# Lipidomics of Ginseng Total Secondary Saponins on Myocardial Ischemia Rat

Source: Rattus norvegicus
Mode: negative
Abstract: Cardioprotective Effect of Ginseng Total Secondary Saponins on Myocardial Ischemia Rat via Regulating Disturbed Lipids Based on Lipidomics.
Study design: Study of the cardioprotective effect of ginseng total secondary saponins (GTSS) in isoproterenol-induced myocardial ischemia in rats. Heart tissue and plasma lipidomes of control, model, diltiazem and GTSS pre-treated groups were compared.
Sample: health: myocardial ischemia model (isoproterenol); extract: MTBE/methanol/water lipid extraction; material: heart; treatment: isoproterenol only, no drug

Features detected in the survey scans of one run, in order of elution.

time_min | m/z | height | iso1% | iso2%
8.59 | 958.615 | 8.2e3 | 51 | -
8.59 | 534.244 | 6.9e3 | - | -
8.59 | 449.253 | 2.4e3 | - | -
8.61 | 622.333 | 5.4e3 | - | -
8.61 | 653.229 | 5.2e3 | - | -
8.61 | 1128.636 | 4.6e3 | - | -
8.61 | 451.274 | 2.9e3 | - | -
8.61 | 1051.529 | 1.9e3 | - | -
8.62 | 660.349 | 4.9e3 | - | -
8.62 | 599.296 | 3.9e3 | 35 | -
8.64 | 916.569 | 3.4e3 | - | -
8.64 | 1078.621 | 2.7e3 | - | -
8.66 | 1099.612 | 9.3e3 | 48 | -
8.66 | 735.294 | 7.3e3 | - | -
8.66 | 971.540 | 3.2e3 | - | -
8.66 | 803.281 | 3.2e3 | - | -
8.68 | 534.281 | 9.2e3 | - | -
8.68 | 999.573 | 7.4e3 | - | -
8.68 | 635.257 | 6.0e3 | - | -
8.68 | 620.353 | 5.4e3 | - | -
8.68 | 742.498 | 3.0e3 | - | -
8.68 | 904.573 | 2.0e3 | - | -
8.68 | 525.281 | 1.8e3 | - | -
8.70 | 586.315 | 6.5e3 | 30 | -
8.70 | 662.279 | 1.7e3 | - | -
8.73 | 642.377 | 4.0e3 | - | -
8.73 | 572.297 | 2.5e3 | - | -
8.73 | 918.493 | 1.8e3 | - | -
8.75 | 592.287 | 9.6e3 | 32 | -
8.75 | 614.268 | 8.2e3 | 44 | -
8.75 | 1049.607 | 7.0e3 | - | -
8.75 | 409.273 | 6.0e3 | - | -
8.77 | 464.315 | 1.2e4 | - | -
8.77 | 934.580 | 3.9e3 | - | -
8.77 | 682.256 | 3.2e3 | - | -
8.77 | 750.242 | 1.9e3 | - | -
8.79 | 532.302 | 4.7e3 | - | -
8.79 | 500.278 | 3.4e3 | - | -
8.81 | 623.237 | 3.9e3 | - | -
8.81 | 538.316 | 3.7e3 | - | -
